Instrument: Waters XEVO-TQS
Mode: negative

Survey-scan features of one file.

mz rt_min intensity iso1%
295.257 5.29 1.3e6 -
106.141 5.33 3.6e6 -
195.644 5.33 2.0e6 -
214.786 5.33 1.9e6 -
292.377 5.33 1.9e6 -
121.058 5.33 1.8e6 -
120.802 5.33 1.6e6 -
197.692 5.33 1.5e6 -
249.100 5.33 1.1e6 -
325.281 5.33 1.1e6 -
272.915 5.38 3.5e6 -
257.231 5.38 2.5e6 -
257.103 5.38 2.4e6 -
61.579 5.38 2.3e6 -
196.028 5.38 2.2e6 -
114.848 5.38 2.0e6 -
209.024 5.38 1.8e6 -
397.938 5.38 1.7e6 -
233.416 5.38 1.4e6 -
370.860 5.38 1.1e6 -
233.224 5.42 4.2e6 -
237.065 5.42 1.8e6 -
221.060 5.42 1.5e6 -
155.374 5.42 1.5e6 -
95.384 5.42 1.3e6 -
198.781 5.42 1.2e6 -
94.488 5.46 4.9e6 -
232.903 5.46 4.9e6 -
195.580 5.46 3.9e6 -
174.133 5.46 2.8e6 -
233.288 5.46 2.8e6 -
76.625 5.46 2.6e6 -
173.749 5.46 2.2e6 -
237.193 5.46 2.0e6 -
173.685 5.46 1.9e6 -
311.198 5.46 1.8e6 -
195.708 5.46 1.7e6 -
199.165 5.46 1.6e6 -
195.388 5.46 1.6e6 -
178.678 5.46 1.4e6 -
